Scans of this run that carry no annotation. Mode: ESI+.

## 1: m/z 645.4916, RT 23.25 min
+++, above 25% of base peak: m/z 609.4861 271.2420 627.4952 303.2330 289.2495 597.4876 307.2655 285.2194 321.2425 610.4835 628.4965 325.2742 339.2521 109.1017 95.0858 133.0994
++, 5-25%: m/z 304.2355 259.2434 201.1638 272.2498 135.1194 591.4833 123.1202 149.1304 81.0673 287.2364 163.1534 148.1236 340.2633 93.0705 598.4799 257.2177 119.0840 305.2420 107.0857 257.2585

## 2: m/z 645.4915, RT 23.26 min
+++, above 25% of base peak: m/z 609.4855 303.2314 627.4912 271.2393 307.2620 289.2544 597.4812 285.2192 610.4966 325.2754 123.1177 628.5073 321.2480 339.2510
++, 5-25%: m/z 149.1337 259.2451 308.2662 109.1036 267.2027 591.4800 107.0844 272.2432 121.1022 175.1492 161.1319 189.1653 598.5004 163.1543 257.2274 340.2504 191.1795 322.2411 629.5443 290.2622 629.4858 215.1758

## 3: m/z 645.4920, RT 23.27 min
+++, above 25% of base peak: m/z 627.5052 271.2422 609.4887 303.2367 307.2591 597.4863 289.2504 321.2441 285.2216 610.4921 123.1184 325.2762 628.4868 591.4697 339.2550 598.4947
++, 5-25%: m/z 610.5587 257.2274 95.0845 161.1302 267.2179 147.1134 304.2368 255.2150 273.2180 201.1649 215.1788 272.2469 611.4932 163.1529 259.2459 275.2477 177.1676 119.0824 109.1022 189.1610

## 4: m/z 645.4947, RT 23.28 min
+++, above 25% of base peak: m/z 609.4919 627.4942 271.2420 303.2328 289.2523 307.2645 325.2792 610.4846 321.2503 628.5032 285.2196 339.2528 123.1184 109.1001 259.2417
++, 5-25%: m/z 597.4882 95.0871 611.4954 135.1221 215.1806 272.2451 267.2190 592.4807 304.2322 629.4905 308.2658 579.4886 121.1033 189.1669 147.1186 290.2526 107.0809 201.1613 257.2228 591.4664 177.1673

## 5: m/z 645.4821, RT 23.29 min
+++, above 25% of base peak: m/z 609.4818 303.2319 627.5009 610.4836 271.2407 321.2480 289.2538 628.4944 307.2650 325.2715 597.4949 259.2474
++, 5-25%: m/z 285.2207 135.1162 339.2518 610.5651 123.1208 289.3068 272.2406 598.4824 95.0944 121.1086 175.1575 137.1317 629.4969 147.1186 304.2343 599.4872 215.1794 591.4608 149.1337 257.2256 610.6600 133.0972 161.1302 322.2389

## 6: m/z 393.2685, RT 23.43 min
+++, above 25% of base peak: m/z 376.2576
++, 5-25%: m/z 377.2673 149.0250
+, below 5%: m/z 303.1801

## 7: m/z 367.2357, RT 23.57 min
+++, above 25% of base peak: m/z 175.1494 147.1172 133.1012 161.1330 299.2008 253.1965 211.1497 119.0847 105.0688 197.1359 121.0991 271.2121 107.0871 289.2157
++, 5-25%: m/z 145.1033 157.0989 187.1468 95.0864 183.1176 173.1332 135.1182 159.1111 93.0710 201.1254 111.0788 123.1178 300.2069 331.2414 149.0948 143.0884 317.2113 81.0680 349.2361 171.1185 230.1559 149.1330

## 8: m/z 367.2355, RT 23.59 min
+++, above 25% of base peak: m/z 175.1491 147.1188 119.0859 211.1493 133.1006 197.1325 161.1319 299.2045 253.1953 121.1010 271.2017 135.1148 107.0860 183.1180
++, 5-25%: m/z 93.0711 105.0695 131.0862 145.1008 159.1187 173.1357 109.1012 185.1342 289.2243 257.1559 81.0704 176.1513 281.1873 331.2192 300.2210 187.1505 137.0965 95.0867 109.0642 171.1173 207.1412 212.1477

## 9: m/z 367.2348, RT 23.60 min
+++, above 25% of base peak: m/z 175.1477 147.1167 133.1024 299.2006 211.1488 253.1980 107.0845 121.1019 173.1328 197.1318 145.1048 93.0698 119.0863 81.0695 105.0695 161.1312 135.1173 289.2139 271.2076 159.1167
++, 5-25%: m/z 183.1148 185.1283 300.2016 212.1535 317.2120 95.0871 91.0543 109.1020 131.0886 143.0867 243.1389 281.1883 331.2219 123.1175 229.1546 149.0969

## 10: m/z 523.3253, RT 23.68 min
+++, above 25% of base peak: m/z 387.2142 388.2266
++, 5-25%: m/z 389.2273
+, below 5%: m/z 390.2346 387.4314 255.1835

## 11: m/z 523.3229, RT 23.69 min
+++, above 25% of base peak: m/z 387.2154 388.2182
++, 5-25%: m/z 389.2302

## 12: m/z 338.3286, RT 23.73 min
+++, above 25% of base peak: m/z 97.1007 83.0871 69.0697 95.0861 109.1008 135.1170 114.0915 85.1003 121.1008 111.1167 71.0849 97.0650
++, 5-25%: m/z 100.0779 128.1101 81.0699 67.0551 170.1544 111.0803 163.1497 107.0877 139.1134 93.0689 69.0341 123.1139 151.1508 86.0593 322.3094 98.1023 125.0969 233.2287 125.1323 142.1211 84.0867 303.2970 112.1221 72.0432

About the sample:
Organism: Eremophila gilesii
MS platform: micrOTOF-Q II
Study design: Leaf extracts of 291 species and subspecies of the plant tribe Myoporeae, mainly Eremophila, were profiled by untargeted LC-MS/MS to build a molecular network of chemical diversity. Samples are grouped by phylogenetic clade, leaf traits, pollination, distribution and traditional use. Pooled QC samples are included.
This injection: phylogenetic clade: h12; setting: eremean; material: leaf extract
Project: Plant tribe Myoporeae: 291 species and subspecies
